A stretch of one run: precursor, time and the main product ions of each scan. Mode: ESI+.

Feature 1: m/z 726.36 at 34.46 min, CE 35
	476.01,2042
	503.86,2561
	545.03,2477
	608.37,5624
	609.39,9999
	613.56,4445
	627.46,3403
	628.63,2265
	706.97,4328
	708.32,5039

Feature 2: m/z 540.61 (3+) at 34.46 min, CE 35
	362.34,5839
	387.69,6391
	408.38,4689
	409.63,5366
	471.94,4721
	483.67,5004
	495.30,9301
	522.47,6406
	523.29,9999
	530.02,9491

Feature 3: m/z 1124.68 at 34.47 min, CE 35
	994.56,716
	995.68,623
	1037.70,337
	1038.68,335
	1065.67,9999
	1066.66,8686
	1096.62,345
	1105.67,2359
	1106.67,2171

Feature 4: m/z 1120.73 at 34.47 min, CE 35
	794.97,6484
	796.50,9999
	810.97,3396
	863.79,3623
	956.58,3452
	957.75,6518
	958.39,8847
	990.15,4641
	1007.68,8212
	1093.67,7343

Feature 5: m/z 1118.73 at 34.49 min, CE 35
	705.46,990
	759.44,1076
	776.21,692
	794.44,7543
	836.69,841
	920.72,1181
	956.27,9999
	957.05,818
	971.51,1008
	998.49,693

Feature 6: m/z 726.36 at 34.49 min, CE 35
	551.38,3095
	608.34,3371
	609.30,4436
	613.38,9999
	627.38,4646
	628.15,3337
	689.36,3562
	692.15,2438
	707.24,2473
	708.27,2888

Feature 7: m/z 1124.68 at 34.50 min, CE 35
	994.65,533
	995.69,698
	1038.78,369
	1065.61,8568
	1066.62,9999
	1096.61,353
	1105.68,1910
	1106.71,2602

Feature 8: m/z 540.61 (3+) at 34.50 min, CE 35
	209.98,5258
	239.49,4040
	413.33,4018
	482.80,9999
	496.66,2927
	507.25,6406
	522.29,8100
	527.48,4907
	663.58,5800
	870.54,3012

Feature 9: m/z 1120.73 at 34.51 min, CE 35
	620.99,3020
	796.35,6635
	863.47,3369
	889.87,2961
	903.55,2717
	958.11,9999
	982.86,2546
	1007.70,2671
	1010.30,3518
	1093.68,3493

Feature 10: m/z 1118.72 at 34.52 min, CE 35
	666.70,654
	673.53,1250
	696.85,763
	705.32,806
	794.46,7421
	818.54,1203
	821.38,889
	836.36,904
	956.29,9999
	1100.32,1575

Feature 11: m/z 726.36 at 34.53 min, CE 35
	335.56,2074
	514.21,1649
	608.72,4709
	609.56,3911
	613.57,8651
	627.56,9999
	669.49,2949
	685.42,2035
	689.57,2125
	707.20,1638

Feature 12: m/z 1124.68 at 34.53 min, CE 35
	994.58,728
	995.60,761
	1037.66,308
	1038.61,401
	1065.68,9999
	1066.64,9638
	1095.61,371
	1096.76,401
	1105.69,2086
	1106.75,2558

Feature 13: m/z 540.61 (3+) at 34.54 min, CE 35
	227.53,4536
	281.35,4245
	327.30,6581
	377.90,5224
	398.13,4438
	429.86,9521
	462.71,5327
	511.16,4502
	519.47,7114
	736.46,9999

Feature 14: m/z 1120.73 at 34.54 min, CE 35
	747.62,5776
	778.10,4738
	796.47,5082
	819.79,2776
	890.02,5161
	958.50,9999
	964.71,3776
	990.02,8090
	1007.57,4013
	1093.59,9535

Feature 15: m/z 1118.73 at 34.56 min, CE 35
	608.17,722
	648.64,718
	705.56,1188
	776.69,846
	794.34,8027
	890.43,1225
	902.47,903
	920.44,1772
	956.31,9999
	998.55,850

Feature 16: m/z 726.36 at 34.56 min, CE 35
	445.51,2208
	554.15,2282
	608.30,4174
	609.35,7856
	613.44,7929
	614.64,2007
	627.49,9999
	685.41,2207
	695.09,1827
	703.43,2583

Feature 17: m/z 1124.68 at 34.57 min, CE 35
	864.53,322
	994.54,438
	995.61,698
	1038.58,347
	1065.63,6713
	1066.61,9999
	1105.64,1466
	1106.71,2812

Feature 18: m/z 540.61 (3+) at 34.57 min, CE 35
	327.41,5078
	378.94,5947
	412.66,3715
	427.38,2685
	451.18,2320
	505.03,3181
	509.24,9999
	512.22,3183
	513.31,2741
	522.03,3452

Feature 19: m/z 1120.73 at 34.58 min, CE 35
	722.29,3332
	889.78,3916
	958.24,4729
	964.81,3750
	976.57,3462
	990.00,5639
	1007.62,9999
	1023.81,3464
	1062.73,3996
	1093.47,6860

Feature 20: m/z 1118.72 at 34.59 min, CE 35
	705.21,893
	776.05,2539
	794.23,2932
	866.58,1009
	910.36,813
	920.26,1194
	938.69,796
	956.49,9999
	1082.73,2534
	1097.38,810

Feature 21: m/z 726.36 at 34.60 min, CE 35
	431.24,3318
	469.95,3554
	608.50,6088
	609.43,6083
	613.64,9999
	627.42,9257
	628.45,5366
	644.23,2988
	672.24,3000
	707.43,3476

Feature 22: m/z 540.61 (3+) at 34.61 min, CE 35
	195.52,5092
	277.10,6869
	298.21,4484
	367.33,3801
	395.91,4311
	449.59,4150
	458.18,4494
	481.92,8012
	483.91,9999
	512.06,5585

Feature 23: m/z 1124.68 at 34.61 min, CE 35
	994.55,399
	995.64,641
	1038.58,423
	1065.66,6840
	1066.62,9999
	1105.66,1351
	1106.65,2605

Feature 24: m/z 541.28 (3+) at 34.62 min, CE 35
	485.36,683
	491.66,2441
	498.43,675
	509.93,564
	525.97,765
	583.18,553
	611.06,482
	680.32,387
	736.74,9999
	737.50,1243

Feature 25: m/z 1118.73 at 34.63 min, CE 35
	630.46,834
	794.38,3225
	818.76,1166
	870.57,853
	875.19,712
	918.02,1505
	938.98,795
	956.35,9999
	1082.47,745
	1100.14,1572

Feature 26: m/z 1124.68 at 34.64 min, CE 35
	863.48,332
	994.65,776
	995.66,751
	1038.62,318
	1065.68,9999
	1066.64,9140
	1095.69,355
	1096.73,424
	1105.70,2485
	1106.63,2355

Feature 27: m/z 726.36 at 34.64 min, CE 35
	276.26,2165
	537.18,2475
	591.39,2345
	608.24,2505
	609.35,9999
	613.40,8608
	614.50,3628
	626.32,3379
	627.43,1877
	707.77,8002

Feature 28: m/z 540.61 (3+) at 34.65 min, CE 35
	240.99,4152
	313.04,7489
	383.22,9999
	397.50,5732
	420.48,5927
	422.96,3232
	436.86,3237
	440.57,4711
	505.99,6664
	508.21,3723

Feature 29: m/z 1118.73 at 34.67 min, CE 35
	687.48,853
	776.25,1963
	794.38,7577
	902.69,2802
	920.27,6147
	955.87,5742
	956.52,9999
	1016.48,2744
	1099.30,1848
	1100.53,1121

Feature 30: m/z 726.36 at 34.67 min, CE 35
	469.50,2351
	595.47,3796
	608.37,3056
	609.28,9999
	613.37,5600
	627.49,4267
	689.86,2340
	702.71,2785
	707.61,3527
	708.41,4065

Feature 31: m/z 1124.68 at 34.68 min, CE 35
	994.65,740
	995.69,632
	1037.67,327
	1038.58,390
	1065.67,9999
	1066.64,9560
	1095.68,331
	1096.69,384
	1105.69,2595
	1106.68,2435

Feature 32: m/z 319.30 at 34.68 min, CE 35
	265.27,320
	282.30,3977
	283.36,2534
	300.26,9999
	301.35,5063

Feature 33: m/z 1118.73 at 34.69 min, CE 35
	759.38,7255
	773.13,2241
	794.00,1809
	956.45,4968
	1002.28,1794
	1082.57,1501
	1099.50,1700
	1100.53,9999

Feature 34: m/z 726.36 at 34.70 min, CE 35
	351.10,1383
	563.28,1299
	608.47,9999
	609.32,4641
	613.40,7616
	627.53,5834
	628.43,1625
	685.39,1512
	707.30,4545
	708.36,2632

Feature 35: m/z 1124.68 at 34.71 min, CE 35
	994.64,693
	995.60,704
	1038.77,399
	1065.63,9687
	1066.62,9999
	1095.60,333
	1096.69,358
	1105.66,2243
	1106.68,2531

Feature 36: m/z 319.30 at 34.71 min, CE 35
	282.28,4089
	283.31,2612
	300.29,9999
	301.29,5156

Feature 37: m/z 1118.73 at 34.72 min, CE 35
	682.01,9999
	938.17,2988
	956.43,3674
	971.18,1413
	1006.77,2292
	1026.50,5766
	1061.39,2893
	1062.13,1301
	1077.54,1736
	1078.63,4094

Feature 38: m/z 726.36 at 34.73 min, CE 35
	300.34,2235
	513.38,2456
	608.41,2885
	609.15,4575
	613.36,9999
	627.38,4777
	645.98,2436
	685.15,4475
	707.36,3816
	708.37,2269

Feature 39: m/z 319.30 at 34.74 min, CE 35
	265.26,391
	282.31,4240
	283.33,3681
	300.30,9999
	301.32,7831

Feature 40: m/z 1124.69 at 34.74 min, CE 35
	994.56,714
	995.72,652
	1037.69,345
	1038.74,430
	1065.65,9999
	1066.65,8900
	1095.64,359
	1096.63,330
	1105.64,2206
	1106.62,2248

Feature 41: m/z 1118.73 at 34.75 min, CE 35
	485.31,545
	564.65,701
	566.73,748
	794.62,2798
	827.43,381
	956.50,9999
	1068.30,409
	1082.63,1306
	1085.36,1589

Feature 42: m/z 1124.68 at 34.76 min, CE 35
	994.60,746
	995.72,654
	1037.74,377
	1038.72,339
	1065.67,9999
	1066.66,9638
	1095.57,305
	1096.70,379
	1105.67,2397
	1106.64,2438

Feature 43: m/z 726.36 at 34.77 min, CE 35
	434.40,2356
	446.54,1784
	608.82,9999
	609.61,4809
	613.76,5829
	627.42,8632
	628.56,4199
	695.58,2536
	707.34,3918
	708.44,5371

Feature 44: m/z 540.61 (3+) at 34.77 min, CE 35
	274.46,4719
	325.32,5800
	375.46,3249
	457.42,3469
	468.35,9999
	491.32,5507
	494.02,7372
	522.12,9076
	523.13,7675
	562.93,4155

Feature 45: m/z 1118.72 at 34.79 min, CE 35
	609.33,677
	705.57,864
	791.41,1643
	794.60,1229
	809.14,3283
	944.28,1860
	956.22,9999
	1081.84,6533
	1101.20,2563

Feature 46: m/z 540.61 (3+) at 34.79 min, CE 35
	221.09,2778
	484.35,2815
	491.27,2805
	512.34,2832
	513.40,2279
	522.27,9247
	523.04,8158
	557.98,2284
	680.55,5517
	736.25,9999

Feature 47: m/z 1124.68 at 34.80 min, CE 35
	994.61,666
	995.68,640
	1037.61,395
	1038.67,310
	1065.67,9999
	1066.65,8964
	1095.57,339
	1096.72,394
	1105.67,2453
	1106.66,2171

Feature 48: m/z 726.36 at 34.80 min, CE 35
	609.16,5995
	613.47,4653
	614.86,5380
	627.61,5668
	628.92,4919
	670.91,5580
	682.57,4755
	685.35,9999
	690.09,6655
	707.37,4599

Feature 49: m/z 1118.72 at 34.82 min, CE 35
	676.19,2588
	724.00,3247
	794.29,9999
	795.35,1815
	875.72,3086
	902.42,2512
	920.38,1045
	1061.51,1426
	1100.54,3864
	1101.17,4648

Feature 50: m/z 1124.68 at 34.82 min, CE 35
	994.58,482
	995.71,658
	1038.64,302
	1065.65,5742
	1066.63,9999
	1096.67,357
	1105.63,1199
	1106.65,2529

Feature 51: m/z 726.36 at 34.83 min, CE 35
	439.50,2090
	472.65,2885
	483.64,1582
	585.61,1626
	608.41,6464
	609.34,3047
	613.42,5414
	627.36,8876
	707.49,9999
	708.21,2607

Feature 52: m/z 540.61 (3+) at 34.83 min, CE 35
	491.60,1568
	498.42,525
	503.02,499
	509.89,486
	521.82,317
	583.37,405
	626.52,342
	736.55,9999
	737.40,717

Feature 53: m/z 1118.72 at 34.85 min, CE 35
	331.32,3320
	493.47,3999
	776.37,2607
	809.15,2234
	871.97,2844
	876.87,3755
	921.03,2032
	989.51,3759
	1075.39,5317
	1100.29,9999

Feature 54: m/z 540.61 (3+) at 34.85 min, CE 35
	289.11,1872
	327.25,1409
	407.31,1019
	460.28,1758
	478.67,1445
	497.61,1460
	509.43,1052
	679.97,1346
	736.44,9999
	936.42,1218

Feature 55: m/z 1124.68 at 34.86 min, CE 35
	994.56,663
	995.70,687
	1037.53,316
	1038.58,391
	1065.63,7773
	1066.63,9999
	1096.62,343
	1105.63,1875
	1106.61,2563

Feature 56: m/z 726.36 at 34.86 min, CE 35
	563.54,3537
	608.87,6464
	609.56,3034
	613.48,9999
	627.60,7616
	679.48,2939
	689.34,2406
	703.98,2575
	707.29,8251
	708.05,2802

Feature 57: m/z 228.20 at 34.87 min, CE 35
	88.20,312
	95.10,408
	97.18,341
	109.17,509
	175.16,5849
	193.15,9999
	210.15,5214
	211.11,6786

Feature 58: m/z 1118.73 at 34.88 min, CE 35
	337.54,1243
	555.19,950
	666.46,3344
	776.28,2595
	794.22,4052
	827.10,1854
	845.39,2226
	956.46,9999
	1005.89,4030
	1067.01,2230

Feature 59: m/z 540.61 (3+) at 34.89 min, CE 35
	279.29,3894
	343.75,3962
	360.30,5288
	414.19,4482
	444.38,4243
	482.42,8603
	491.48,9999
	492.83,3452
	523.14,4658
	736.33,7660

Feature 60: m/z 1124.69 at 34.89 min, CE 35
	994.61,693
	995.68,567
	1037.73,402
	1038.75,377
	1065.68,9042
	1066.66,9999
	1095.65,349
	1096.60,362
	1105.65,2108
	1106.63,2585

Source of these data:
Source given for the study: Brassica oleracea var. capitata
Instrument: LTQ-FT (Thermo Fisher Scientific)
Sample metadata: cultivar: YR Seisyun; tissue: leaf; treatment: 0t compost; organism: Brassica oleracea var. capitata
Project: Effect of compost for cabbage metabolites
